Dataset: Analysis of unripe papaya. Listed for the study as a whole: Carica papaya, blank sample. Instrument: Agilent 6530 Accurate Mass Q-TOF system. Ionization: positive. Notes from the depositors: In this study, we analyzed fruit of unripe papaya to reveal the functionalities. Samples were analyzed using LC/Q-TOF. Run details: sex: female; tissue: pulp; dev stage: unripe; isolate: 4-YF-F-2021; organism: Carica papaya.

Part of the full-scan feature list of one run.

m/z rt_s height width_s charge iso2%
482.142 136 1.7e3 4 - -
205.074 136 1.7e3 2 - -
312.161 136 1.7e3 2 - -
350.144 136 1.6e3 1 - -
349.154 136 1.5e3 4 - -
203.132 136 1.5e3 3 - -
394.153 136 1.5e3 2 - -
184.070 136 1.5e3 3 - -
267.057 136 1.3e3 2 - -
428.170 136 1.3e3 3 - -
406.172 136 1.3e3 2 - -
365.151 136 3.1e3 5 - -
162.075 136 3.0e3 6 - -
395.162 136 3.0e3 5 - -
141.018 136 2.9e3 3 - -
379.103 136 2.5e3 2 - -
353.038 136 2.2e3 7 - -
210.073 136 1.9e3 2 - -
426.152 136 1.7e3 3 - -
392.148 136 1.6e3 3 - -
613.152 136 1.5e3 4 - -
89.024 136 1.3e3 5 - -
247.119 137 4.0e3 4 - -
217.123 137 3.9e3 4 - -
144.099 137 3.8e3 4 - -
219.095 137 3.3e3 3 - -
446.148 137 3.1e3 4 1 -
320.088 137 2.9e3 4 - -
291.117 137 2.7e3 1 - -
339.056 137 2.7e3 5 - -
161.063 137 2.4e3 2 - -
342.135 137 2.3e3 7 - -
148.091 137 2.2e3 3 - -
284.097 137 1.9e3 3 - -
220.104 137 1.9e3 1 - -
426.158 137 1.7e3 5 - -
173.092 137 1.6e3 4 - -
427.167 137 1.5e3 5 - -
452.145 137 1.5e3 2 - -
335.143 137 1.4e3 6 - -
775.208 137 1.4e3 3 1 -
320.139 137 1.4e3 1 - -
178.044 137 1.3e3 2 - -
232.117 137 3.3e3 6 - -
169.035 137 3.3e3 19 - -
338.063 137 2.7e3 1 - -
368.002 137 2.3e3 7 - -
173.089 137 1.6e3 3 - -
101.017 137 1.3e3 2 - -
257.125 137 4.0e3 3 - -
356.152 137 3.9e3 4 - -
131.000 137 2.8e3 7 - -
254.970 137 2.7e3 3 - -
172.095 137 2.4e3 5 - -
179.048 137 2.1e3 4 - -
307.583 137 2.1e3 5 - -
241.077 137 1.9e3 4 - -
441.015 137 1.9e3 4 - -
204.083 137 1.7e3 4 - -
352.167 137 3.2e3 7 - -
292.113 137 2.3e3 3 - -
276.102 137 2.1e3 3 - -
129.015 137 1.8e3 4 - -
123.052 137 1.7e3 4 - -
143.040 137 1.4e3 1 - -
293.088 138 1.6e3 2 - -
487.056 138 1.4e3 3 - -
330.058 138 3.1e3 7 - -
157.010 138 1.6e3 5 - -
142.047 138 1.3e3 3 - -
154.007 138 3.5e3 16 - -
277.971 138 3.2e3 5 1 -
291.115 138 2.7e3 6 - -
192.056 138 1.8e3 4 - -
217.024 138 1.5e3 2 - -
339.163 138 1.3e3 3 - -
123.010 138 3.0e3 16 - -
323.142 138 2.6e3 4 - -
215.045 138 1.4e3 6 - -
338.067 139 2.7e3 3 - -
224.085 139 2.5e3 2 - -
300.119 139 1.6e3 3 - -
301.016 139 1.4e3 5 - -
278.113 139 2.2e3 8 - -
152.018 139 3.4e3 4 - -
207.063 139 2.3e3 8 - -
76.039 139 1.5e3 7 - -
229.153 140 1.4e3 4 - -
365.143 140 1.3e3 2 - -
184.070 140 1.7e3 9 - -
128.952 140 1.5e3 4 - -
126.041 140 1.3e3 5 - -
174.074 140 1.3e3 3 - -
259.090 140 3.8e3 17 - -
332.959 140 1.5e3 9 - -
388.994 140 1.8e3 6 - -
338.062 141 2.2e3 3 - -
301.010 141 1.7e3 4 - -
200.042 141 1.9e3 2 - -
176.108 141 2.4e3 10 - -
435.029 141 1.9e3 5 1 -
169.988 141 3.2e3 9 - -
263.015 141 1.7e3 3 - -
128.951 141 1.5e3 9 - -
252.101 141 1.5e3 3 - -
130.084 142 2.5e3 14 - -
220.080 142 1.9e3 6 - -
151.036 142 1.3e3 3 - -
381.008 142 2.5e3 5 1 -
318.998 142 3.2e3 7 - -
333.960 142 2.4e3 7 - -
304.021 142 3.7e3 9 - -
129.013 142 1.9e3 3 - -
101.020 142 1.6e3 8 - -
334.968 143 1.8e3 8 - -
143.032 143 1.5e3 5 - -
471.075 143 1.3e3 1 - -
136.998 143 1.3e3 1 - -
256.102 143 3.9e3 5 - -
250.037 143 3.9e3 14 - -
208.063 143 2.0e3 6 - -
160.056 143 1.4e3 1 - -
126.970 143 1.5e3 5 - -
305.015 144 3.8e3 6 - -
315.017 144 2.8e3 5 - -
258.992 144 1.4e3 3 - -
254.969 144 3.6e3 8 - -
296.119 144 3.4e3 2 - -
129.015 144 1.8e3 8 - -
282.988 144 1.4e3 2 - -
326.106 144 1.3e3 2 - -
310.120 144 3.2e3 14 - -
148.061 144 2.1e3 9 - -
338.161 145 2.8e3 11 - -
244.017 145 1.4e3 2 - -
292.100 145 1.3e3 5 - -
227.040 145 2.5e3 6 - -
351.058 145 1.3e3 6 - -
330.055 145 1.7e3 7 - -
186.073 145 1.6e3 4 - -
268.105 145 1.4e3 3 - -
144.063 145 1.4e3 2 - -
305.013 145 3.2e3 5 - -
224.080 145 3.2e3 5 - -
437.036 145 2.0e3 14 - -
282.995 145 1.4e3 4 - -
242.085 146 3.5e3 10 - -
388.990 146 2.3e3 8 - -
226.068 146 1.3e3 1 - -
413.120 146 1.9e3 11 - -
307.081 146 1.4e3 4 - -
82.014 146 1.4e3 19 - -
172.975 146 3.9e3 20 - -
136.023 146 1.7e3 9 - -
228.041 146 1.4e3 5 - -
291.111 147 1.6e3 5 - -
200.040 147 1.3e3 2 - -
208.062 147 1.3e3 5 - -
219.023 147 2.0e3 3 - -
207.056 147 1.5e3 12 - -
247.026 147 1.4e3 5 - -
211.026 147 1.3e3 5 - -
100.007 147 1.3e3 6 - -
338.062 148 1.7e3 9 - -
296.119 148 3.0e3 2 - -
130.999 148 2.3e3 8 - -
286.919 148 1.6e3 7 - -
157.009 148 1.4e3 9 - -
115.042 148 1.3e3 2 - -
263.014 148 1.6e3 9 - -
435.029 148 2.1e3 6 1 -
151.039 149 1.9e3 4 - -
152.020 149 4.0e3 6 - -
174.075 149 2.2e3 5 - -
184.069 149 1.8e3 3 - -
146.087 149 1.4e3 5 - -
198.024 149 3.7e3 16 - -
471.080 149 2.3e3 8 - -
113.963 150 2.7e3 33 - -
318.996 150 1.8e3 2 - -
168.014 150 1.6e3 2 - -
126.040 150 1.5e3 3 - -
203.002 150 3.3e3 16 - -
137.024 150 1.4e3 4 - -
261.071 150 2.6e3 2 - -
199.025 150 1.3e3 5 - -
296.115 151 2.9e3 9 - -
305.013 151 1.7e3 3 - -
111.004 151 1.3e3 2 - -
144.064 151 1.8e3 14 - -
157.006 151 1.5e3 5 - -
151.042 151 1.8e3 4 - -
251.065 152 1.8e3 2 - -
248.110 152 2.8e3 2 - -
210.089 152 1.4e3 2 - -
149.954 152 1.3e3 8 - -
368.149 153 1.4e3 1 - -
152.023 153 2.9e3 4 - -
150.057 153 2.9e3 8 - -
203.000 153 2.7e3 14 - -
254.969 153 2.2e3 3 - -
219.023 153 2.1e3 4 - -
151.039 154 2.4e3 2 - -
163.059 154 2.8e3 20 - -
200.040 154 1.5e3 4 - -
296.119 154 2.5e3 2 - -
360.148 154 1.8e3 2 - -
227.149 154 1.4e3 2 - -
99.043 154 1.3e3 2 - -
243.060 154 2.4e3 7 - -
184.070 154 1.5e3 6 - -
277.030 155 1.4e3 12 - -
248.109 155 2.6e3 14 - -
139.036 155 1.3e3 1 - -
169.989 155 2.5e3 8 - -
227.039 155 2.3e3 6 - -
189.037 155 3.3e3 19 - -
219.025 155 2.1e3 8 - -
360.146 155 1.8e3 7 - -
184.979 155 1.6e3 2 - -
111.007 155 1.3e3 5 - -
220.079 156 1.3e3 2 - -
212.022 156 1.6e3 2 - -
254.970 156 1.3e3 1 - -
261.066 156 2.8e3 6 - -
211.026 156 1.8e3 3 - -
151.043 156 1.9e3 3 - -
143.023 156 1.6e3 2 - -
257.106 156 1.3e3 2 - -
315.018 157 2.1e3 5 - -
130.083 157 1.4e3 7 - -
162.073 157 1.8e3 19 - -
184.976 157 1.4e3 6 - -
267.125 157 2.2e3 9 - -
128.951 157 2.0e3 14 - -
221.063 157 1.5e3 5 - -
381.184 157 1.4e3 9 - -
189.121 158 1.4e3 8 - -
224.088 158 2.3e3 2 - -
212.025 158 1.4e3 4 - -
310.118 158 1.8e3 4 - -
183.046 159 1.8e3 2 - -
351.173 159 1.7e3 19 - -
242.085 159 1.5e3 2 - -
151.039 159 2.6e3 4 - -
296.116 159 2.4e3 6 - -
242.135 159 1.7e3 6 - -
152.031 159 1.6e3 4 - -
314.100 159 1.3e3 2 - -
330.056 159 1.3e3 5 - -
157.009 159 1.4e3 1 - -
275.091 159 1.6e3 7 - -
183.043 159 1.4e3 1 - -
153.032 159 1.3e3 5 - -
207.058 160 1.3e3 4 - -
143.022 160 1.5e3 4 - -
200.125 160 1.4e3 7 - -
326.120 160 1.6e3 6 - -
224.107 161 1.6e3 2 - -
144.062 161 1.5e3 1 - -
207.064 162 1.4e3 6 - -
182.981 162 1.4e3 2 - -
251.065 162 1.6e3 2 - -
249.044 162 3.1e3 22 - -
200.126 162 2.3e3 9 - -
151.949 162 1.3e3 10 - -
360.141 163 1.6e3 4 - -
144.065 163 1.4e3 7 - -
310.103 164 1.9e3 3 - -
183.048 165 1.3e3 8 - -
125.986 165 2.1e3 12 - -
280.994 165 1.3e3 4 - -
296.115 166 1.5e3 5 - -
150.056 166 1.3e3 5 - -
189.036 166 1.8e3 6 - -
227.146 166 1.7e3 9 - -
143.012 166 1.4e3 1 - -
261.069 167 1.7e3 5 - -
360.139 167 1.6e3 6 - -
330.056 167 1.7e3 9 - -
210.054 167 2.7e3 2 - -
112.006 167 1.8e3 15 - -
226.071 168 1.4e3 4 - -
158.002 168 2.1e3 18 - -
261.066 168 1.8e3 8 - -
182.983 168 1.8e3 3 - -
360.143 168 1.5e3 5 - -
157.014 168 1.4e3 2 - -
151.035 169 3.7e3 19 - -
210.057 169 2.7e3 4 - -
175.023 169 1.4e3 8 - -
219.022 169 1.3e3 3 - -
96.961 169 1.7e3 22 - -
131.045 169 1.4e3 5 - -
202.998 170 2.0e3 9 - -
113.963 170 1.5e3 18 - -
189.122 170 1.4e3 7 - -
238.070 170 2.3e3 8 - -
314.088 170 2.0e3 5 - -
307.087 171 1.5e3 2 - -
97.968 171 2.8e3 39 - -
131.049 172 1.3e3 4 - -
161.976 173 1.6e3 8 - -
140.953 173 1.3e3 2 - -
130.967 173 1.8e3 19 - -
151.950 173 1.4e3 12 - -
189.036 173 1.3e3 5 - -
277.099 174 1.4e3 2 - -
307.082 174 3.3e3 6 - -
168.049 174 2.5e3 31 - -
309.130 175 1.7e3 3 - -
210.063 175 1.5e3 2 - -
265.023 175 1.3e3 1 - -
149.952 175 2.3e3 22 - -
133.063 176 1.8e3 3 - -
388.606 176 1.6e3 2 - -
162.074 176 1.4e3 4 - -
158.002 176 1.9e3 7 - -
261.063 176 1.4e3 2 - -
389.110 176 1.3e3 2 - -
200.126 177 2.4e3 4 - -
410.166 177 1.5e3 2 - -
413.122 177 1.5e3 3 - -
409.180 177 3.4e3 5 - -
469.132 177 2.6e3 4 2 -
150.058 177 2.5e3 5 - -
472.138 177 1.3e3 2 - -
351.174 177 4.0e3 5 1 -
190.105 177 1.5e3 3 - -
379.102 177 1.4e3 4 - -
111.009 178 2.3e3 29 - -
166.120 178 1.9e3 4 - -
219.133 178 1.5e3 4 - -
408.192 178 1.4e3 2 - -
245.073 178 1.3e3 3 - -
84.044 178 2.5e3 3 - -
184.131 178 2.5e3 4 - -
193.034 178 2.4e3 3 - -
200.051 178 2.2e3 4 - -
269.110 178 1.9e3 5 - -
157.013 178 1.9e3 3 - -
119.048 178 1.7e3 4 - -
166.058 178 1.6e3 2 - -
379.161 178 1.6e3 4 - -
137.071 178 1.3e3 3 - -
175.022 179 3.4e3 6 - -
131.048 179 2.9e3 1 - -
123.043 179 3.2e3 4 - -
152.056 179 2.8e3 2 - -
390.208 179 2.6e3 4 - -
322.104 179 2.5e3 3 - -
289.059 179 2.4e3 4 - -
434.234 179 1.6e3 6 - -
247.126 179 1.6e3 2 - -
248.145 179 3.4e3 4 - -
395.197 179 2.4e3 5 - -
161.067 179 2.0e3 4 - -
233.144 179 1.6e3 2 - -
212.124 180 1.4e3 3 - -
257.028 180 1.3e3 4 - -
206.100 180 2.3e3 3 - -
152.051 180 1.6e3 2 - -
157.010 180 1.3e3 3 - -
266.121 182 2.5e3 7 - -
261.105 182 2.9e3 4 - -
176.052 182 1.5e3 3 - -
198.094 182 2.0e3 2 - -
158.005 183 1.6e3 2 - -
291.118 183 1.6e3 3 - -
264.144 183 1.4e3 2 - -
250.036 183 1.9e3 2 - -
202.999 183 1.6e3 7 - -
112.006 184 1.6e3 13 - -
84.960 184 2.3e3 30 - -
210.058 184 1.8e3 2 - -
182.979 185 1.5e3 8 - -
161.977 185 1.4e3 7 - -
151.949 185 1.3e3 7 - -
125.986 185 2.7e3 8 - -
156.137 185 2.3e3 4 - -
144.064 185 1.5e3 6 - -
151.035 185 3.7e3 7 - -
264.143 185 1.5e3 3 - -
158.001 185 1.5e3 3 - -
249.044 186 1.8e3 8 - -
198.096 186 2.1e3 3 - -
130.965 186 1.4e3 8 - -
371.142 187 1.3e3 2 - -
249.020 188 1.5e3 1 - -
241.130 188 1.3e3 1 - -
266.098 188 1.9e3 1 - -
203.031 188 1.5e3 2 - -
96.953 188 1.3e3 5 - -
180.069 189 1.8e3 1 - -
130.953 189 1.8e3 4 - -
140.943 189 1.4e3 3 - -
84.953 190 2.3e3 5 - -
168.037 190 2.4e3 2 - -
202.984 190 1.4e3 2 - -
97.960 191 2.8e3 5 - -
